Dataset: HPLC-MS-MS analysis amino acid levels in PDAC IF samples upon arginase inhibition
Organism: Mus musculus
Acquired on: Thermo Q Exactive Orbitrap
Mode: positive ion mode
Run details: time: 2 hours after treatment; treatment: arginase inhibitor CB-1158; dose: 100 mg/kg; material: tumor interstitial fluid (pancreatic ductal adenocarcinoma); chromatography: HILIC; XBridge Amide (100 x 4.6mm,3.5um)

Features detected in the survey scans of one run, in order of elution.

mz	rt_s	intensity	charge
391.0372	623	4.4e4	-
95.0603	624	6.3e5	1
222.0046	624	6.3e5	-
158.9218	624	3.1e5	-
179.9821	624	2.3e5	-
184.0643	624	1.9e5	-
347.0736	624	1.1e5	-
109.0759	624	9.4e4	-
347.9951	624	7.6e4	-
249.0449	624	7.3e4	-
180.0863	624	6.9e4	-
196.8775	624	6.8e4	-
241.0306	624	6.0e4	-
184.0601	624	5.3e4	-
245.1146	624	5.0e4	-
143.1177	624	4.7e4	-
366.0057	624	4.6e4	-
203.9619	624	4.0e4	-
263.9383	624	4.0e4	-
244.8702	624	3.7e4	-
201.9639	626	4.0e5	-
264.0134	626	1.7e5	-
113.0838	626	1.3e5	-
98.9186	626	1.1e5	-
112.0827	626	9.6e4	-
206.0449	626	8.4e4	-
369.0553	626	8.1e4	-
162.8992	626	7.9e4	-
112.0835	626	7.3e4	-
284.0030	626	7.0e4	-
261.1305	626	6.6e4	-
200.8937	626	5.1e4	-
266.8653	626	4.3e4	-
142.0205	626	3.7e4	-
238.8621	626	3.2e4	-
160.1330	627	1.2e5	-
112.0909	627	7.4e4	-
138.1158	627	4.4e4	-
82.0480	627	4.2e4	-
244.1903	627	3.7e4	-
305.1564	627	3.5e4	-
218.8596	627	3.2e4	-
304.0315	629	1.8e5	-
484.2755	629	5.7e4	-
283.0447	629	5.2e4	-
105.1102	630	1.2e5	-
76.0756	630	1.0e5	-
239.9198	630	4.5e4	-
246.0089	630	4.1e4	-
278.8804	630	3.2e4	-
184.0865	632	4.8e4	-
123.0551	633	7.4e5	-
144.0304	633	3.4e4	-
165.0877	635	1.5e5	-
185.0704	635	7.8e4	-
301.9691	635	5.4e4	-
184.1613	635	3.9e4	-
156.0765	636	1.8e5	-
278.9549	636	1.6e5	-
325.0917	636	9.8e4	-
389.1204	636	8.1e4	-
279.9873	636	8.0e4	-
242.6414	636	7.2e4	-
341.9870	636	6.3e4	-
266.0105	636	4.5e4	-
281.9845	636	3.5e4	-
434.8909	638	5.5e4	-
96.9276	644	3.2e4	-
367.1384	645	1.5e5	-
259.9848	645	6.4e4	-
217.9379	645	5.3e4	-
364.0436	645	5.2e4	-
399.1435	647	1.8e5	1
124.9996	647	4.8e4	-
182.9158	647	3.4e4	-
185.2413	647	3.2e4	-
147.0782	648	5.9e4	-
179.9943	648	3.8e4	-
199.0008	650	4.3e4	-
217.1043	651	8.3e4	-
176.8751	651	5.4e4	-
323.0672	651	5.2e4	-
117.1134	655	1.9e5	-
186.0770	655	1.9e5	-
146.1588	655	4.4e4	-
184.0448	655	3.8e4	-
204.1226	655	3.5e4	-
153.0899	656	2.0e5	-
184.0647	656	2.0e5	-
164.0737	656	2.0e5	-
348.0692	656	6.5e4	-
140.0017	658	3.4e5	1
173.0210	658	3.5e4	-
184.0798	659	1.5e5	-
243.0989	659	3.3e4	-
237.9785	661	1.4e5	-
262.0503	661	9.0e4	-
148.0602	661	9.0e4	-
242.1259	661	8.7e4	-
282.0408	661	6.9e4	-
